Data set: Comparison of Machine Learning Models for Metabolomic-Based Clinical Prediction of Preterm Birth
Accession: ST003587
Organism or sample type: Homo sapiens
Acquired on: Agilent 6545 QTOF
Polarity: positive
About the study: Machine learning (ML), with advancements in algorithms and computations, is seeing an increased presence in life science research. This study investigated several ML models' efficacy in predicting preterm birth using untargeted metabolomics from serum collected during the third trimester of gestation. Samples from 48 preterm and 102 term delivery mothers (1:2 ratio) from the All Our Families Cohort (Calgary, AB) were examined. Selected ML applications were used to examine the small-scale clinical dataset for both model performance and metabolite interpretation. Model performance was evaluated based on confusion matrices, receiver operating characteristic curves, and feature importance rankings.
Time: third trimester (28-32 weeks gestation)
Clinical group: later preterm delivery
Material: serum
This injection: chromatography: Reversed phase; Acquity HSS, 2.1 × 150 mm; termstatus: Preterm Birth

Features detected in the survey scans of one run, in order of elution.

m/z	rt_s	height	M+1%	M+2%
407.777	554	5.7e2	-	-
253.216	554	5.9e2	-	-
410.255	555	2.8e3	43	-
615.380	555	5.9e2	57	-
593.869	555	5.2e2	-	-
278.174	555	5.7e2	-	-
397.254	555	5.7e2	-	-
145.121	555	5.5e2	-	-
289.236	555	5.0e2	-	-
439.229	556	1.0e3	-	-
571.856	556	6.5e2	-	-
388.242	556	2.3e3	17	-
186.185	556	2.2e3	-	-
227.200	556	1.4e3	-	-
571.354	557	1.1e3	-	-
593.367	557	9.1e2	-	-
310.200	557	7.7e2	-	-
358.258	558	1.8e3	27	-
753.495	558	1.8e3	32	-
295.189	558	1.2e3	27	-
305.208	558	9.1e2	-	-
351.156	558	6.7e2	-	-
382.263	558	6.4e2	-	-
313.200	558	5.7e2	-	-
317.171	558	5.5e2	-	-
148.580	558	5.4e2	-	-
279.098	558	2.5e3	18	-
445.198	558	5.2e2	-	-
325.197	558	1.3e3	-	-
199.169	558	5.6e2	-	-
111.117	558	4.9e2	-	-
381.260	559	3.3e3	-	-
388.744	559	9.7e2	-	-
330.226	559	6.6e2	-	-
239.162	559	5.2e2	-	-
423.234	559	5.2e2	-	-
549.341	560	1.7e3	20	-
423.197	560	6.2e2	-	-
279.155	560	5.2e2	-	-
431.296	560	3.7e3	20	-
709.469	561	3.3e3	33	-
366.229	561	8.8e2	-	-
549.843	561	8.3e2	-	-
383.165	561	5.8e2	-	-
516.305	561	1.6e3	26	-
266.638	561	1.6e3	29	-
354.227	562	2.5e3	20	-
326.195	562	1.4e3	-	-
546.863	562	5.4e2	-	-
415.209	563	6.5e2	-	-
365.172	563	1.3e3	-	-
353.228	563	1.3e3	-	-
336.164	564	6.2e2	-	-
527.328	564	2.1e3	58	-
329.207	564	1.7e3	-	-
349.197	565	1.4e3	-	-
439.229	565	8.7e2	-	-
528.331	565	5.0e2	-	-
186.185	566	7.9e2	-	-
219.114	566	6.1e2	-	-
291.156	567	1.1e3	-	-
198.601	567	5.0e2	-	-
391.186	567	3.7e3	21	-
204.080	567	1.1e3	-	-
323.200	567	1.1e3	-	-
524.851	567	6.7e2	-	-
506.318	567	5.4e2	-	-
502.837	567	9.0e2	-	-
325.176	567	7.4e2	-	-
372.346	567	6.0e2	-	-
386.231	567	5.1e2	-	-
303.156	568	3.2e3	17	-
513.244	568	1.5e3	-	-
485.145	568	1.0e3	-	-
367.208	568	5.2e2	-	-
505.817	568	1.5e3	-	-
478.291	568	6.2e2	-	-
265.108	568	5.7e2	-	-
505.315	569	2.7e3	-	-
337.104	569	2.1e3	17	-
387.270	569	1.1e3	-	-
333.166	569	1.0e3	-	-
660.488	569	5.1e2	-	-
295.188	570	1.3e3	-	-
249.182	570	1.6e3	-	-
317.171	571	2.4e3	22	-
346.132	571	1.5e3	24	60
359.218	571	1.2e3	-	-
239.127	571	9.6e2	-	-
472.311	571	5.5e2	56	-
368.114	571	1.3e3	22	67
480.824	571	1.2e3	64	-
311.197	571	6.8e2	-	-
483.302	572	3.3e3	53	-
283.187	572	5.1e2	-	-
259.166	573	8.1e2	-	-
423.197	573	5.5e2	-	-
288.632	573	5.3e2	-	-
616.461	573	6.5e2	-	-
200.201	574	7.6e2	-	-
